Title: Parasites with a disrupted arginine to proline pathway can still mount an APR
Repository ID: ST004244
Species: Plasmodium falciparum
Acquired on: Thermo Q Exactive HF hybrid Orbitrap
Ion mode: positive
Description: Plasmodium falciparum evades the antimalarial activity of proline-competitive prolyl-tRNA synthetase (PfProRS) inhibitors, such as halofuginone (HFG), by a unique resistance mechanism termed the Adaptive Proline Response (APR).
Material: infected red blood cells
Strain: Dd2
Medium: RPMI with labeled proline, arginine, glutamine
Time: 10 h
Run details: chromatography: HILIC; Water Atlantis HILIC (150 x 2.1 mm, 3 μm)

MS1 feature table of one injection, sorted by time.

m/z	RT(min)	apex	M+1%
153.060	5.60	1.7e6	-
790.536	5.60	7.8e5	53
102.128	5.61	4.3e5	-
344.227	5.61	8.2e5	-
153.053	5.61	6.8e5	-
793.555	5.61	6.7e5	-
204.086	5.61	5.8e5	-
186.221	5.61	5.5e5	-
199.189	5.61	5.4e5	9
216.085	5.62	1.2e6	-
158.027	5.62	2.3e6	-
792.552	5.62	1.4e6	-
195.088	5.62	5.0e5	-
196.169	5.63	3.1e6	-
153.060	5.63	2.4e6	-
794.568	5.63	1.8e6	45
616.175	5.63	5.4e5	43
764.520	5.63	3.5e6	44
100.076	5.63	2.8e6	-
100.075	5.64	3.0e6	-
141.000	5.64	7.2e5	-
730.574	5.64	6.3e5	54
199.188	5.64	5.6e5	-
754.573	5.65	6.7e5	-
728.558	5.65	5.0e5	48
754.536	5.65	4.4e5	54
762.504	5.65	4.7e5	45
770.567	5.66	7.0e5	57
726.542	5.66	5.7e5	47
702.542	5.66	7.0e5	40
141.000	5.67	7.3e5	-
136.062	5.70	1.7e6	6
730.537	5.70	6.4e5	45
732.552	5.70	1.0e6	41
136.062	5.71	1.3e6	-
141.000	5.71	7.4e5	-
124.087	5.72	2.2e6	-
79.836	5.72	5.5e5	-
100.075	5.72	2.7e6	-
577.518	5.72	3.6e5	42
136.062	5.73	6.4e5	-
216.085	5.74	1.1e6	-
74.096	5.74	6.6e5	-
195.088	5.74	4.0e5	-
704.521	5.75	1.4e6	41
79.837	5.75	5.0e5	-
186.221	5.75	3.8e5	-
196.169	5.75	3.0e6	-
74.096	5.75	6.2e5	-
702.505	5.75	3.9e5	38
100.076	5.77	2.6e6	-
688.489	5.77	7.6e5	40
158.027	5.77	1.9e6	-
692.522	5.77	8.7e5	43
686.474	5.77	3.7e5	46
216.085	5.78	1.0e6	-
339.288	5.78	7.9e5	23
195.088	5.79	4.6e5	-
662.474	5.79	5.7e5	36
196.169	5.80	3.1e6	-
788.542	5.81	2.2e6	42
790.558	5.82	1.3e6	46
786.526	5.82	7.6e5	48
158.027	5.82	2.1e6	-
141.000	5.82	7.1e5	-
196.170	5.83	3.2e6	-
195.088	5.83	4.6e5	-
762.526	5.84	8.3e5	43
299.161	5.84	6.2e5	14
732.552	5.85	8.4e5	46
118.065	5.85	8.0e5	-
100.075	5.86	3.3e6	-
124.087	5.86	2.1e6	-
195.088	5.86	5.1e5	-
196.169	5.86	3.4e6	-
74.096	5.86	7.8e5	-
172.133	5.86	7.5e5	-
388.253	5.88	8.2e5	17
186.222	5.88	3.7e5	-
230.247	5.89	5.5e5	-
158.027	5.90	2.1e6	-
141.000	5.90	7.5e5	-
100.076	5.91	2.9e6	-
199.188	5.91	6.4e5	6
124.087	5.92	2.1e6	-
346.310	5.94	9.0e5	24
330.299	5.94	8.0e5	20
158.027	5.95	2.0e6	-
349.328	5.96	7.5e5	11
636.422	5.96	4.5e5	37
202.216	5.97	6.4e5	-
196.169	5.98	3.4e6	-
348.325	5.98	3.0e6	-
634.406	5.98	8.3e5	36
272.294	5.98	4.7e5	-
158.027	5.99	1.8e6	-
196.169	6.00	3.4e6	1
124.087	6.00	1.9e6	-
158.027	6.01	2.0e6	-
118.065	6.02	8.0e5	-
102.128	6.02	4.8e5	-
630.373	6.02	3.9e5	36
279.093	6.03	1.1e6	-
194.154	6.03	4.3e5	-
608.391	6.03	2.2e6	30
318.278	6.03	2.0e6	23
196.169	6.04	3.7e6	-
100.075	6.04	3.4e6	-
216.085	6.05	1.2e6	-
118.065	6.05	8.5e5	-
304.284	6.05	4.3e5	21
124.087	6.05	2.0e6	-
244.263	6.06	1.2e6	18
226.159	6.06	1.1e6	19
112.050	6.07	2.1e6	-
390.336	6.07	5.0e5	-
594.376	6.07	4.5e5	-
203.139	6.08	4.9e5	14
768.549	6.08	4.2e5	-
746.568	6.08	3.7e5	-
266.074	6.08	1.7e6	-
290.247	6.08	5.1e5	-
112.050	6.09	2.9e6	-
118.065	6.09	7.5e5	-
196.169	6.09	3.7e6	-
558.318	6.09	3.1e6	29
392.279	6.09	1.0e6	-
336.252	6.09	8.5e5	19
76.559	6.09	5.8e5	-
195.088	6.09	5.8e5	-
76.560	6.09	4.4e5	-
216.085	6.10	1.3e6	-
158.027	6.10	2.3e6	-
141.000	6.11	7.6e5	-
74.096	6.11	8.3e5	-
196.169	6.11	3.4e6	-
244.092	6.11	2.8e6	10
556.302	6.11	1.4e6	29
554.286	6.11	9.1e5	-
266.074	6.12	2.7e6	11
487.178	6.12	1.7e6	16
272.258	6.12	4.0e5	21
552.269	6.13	6.8e5	30
318.242	6.14	4.4e5	26
74.096	6.14	8.0e5	-
124.087	6.15	1.9e6	-
508.303	6.15	1.6e6	30
432.279	6.15	7.1e5	20
197.173	6.15	5.3e5	7
216.085	6.16	1.3e6	-
326.187	6.17	4.4e5	22
100.075	6.17	3.3e6	-
74.096	6.17	8.0e5	-
91.054	6.18	7.9e5	-
102.128	6.18	5.2e5	-
118.065	6.19	7.3e5	-
506.287	6.19	3.9e5	-
216.085	6.19	1.3e6	-
73.055	6.20	6.5e5	-
73.056	6.20	5.3e5	-
392.315	6.20	4.0e5	26
186.224	6.20	3.8e5	-
112.051	6.21	3.5e6	-
322.237	6.21	1.5e6	-
276.232	6.21	1.3e6	22
226.135	6.21	3.7e5	-
187.225	6.22	2.4e6	-
102.128	6.22	4.9e5	-
365.105	6.22	4.1e5	-
228.098	6.23	4.6e5	10
144.982	6.23	4.3e5	-
455.188	6.23	9.5e5	23
250.079	6.24	8.0e5	9
100.075	6.24	3.4e6	-
226.159	6.25	4.2e5	23
146.980	6.25	6.7e5	-
102.128	6.25	5.2e5	-
274.237	6.25	4.6e5	-
292.218	6.26	3.9e5	-
144.982	6.27	2.2e6	-
304.226	6.27	6.1e5	-
127.073	6.27	6.9e5	-
552.329	6.27	3.8e5	-
100.075	6.28	3.3e6	-
144.982	6.28	2.6e6	-
124.087	6.28	1.7e6	-
146.980	6.28	1.2e6	-
235.180	6.28	9.0e5	17
141.000	6.29	7.3e5	-
158.027	6.30	1.9e6	-
127.073	6.30	1.0e6	-
118.065	6.30	7.4e5	-
100.075	6.31	3.4e6	-
216.085	6.31	1.1e6	-
144.982	6.31	2.2e6	-
192.175	6.31	5.9e5	14
124.087	6.32	1.7e6	-
349.256	6.32	1.4e6	-
127.073	6.32	9.9e5	5
278.201	6.32	4.1e5	-
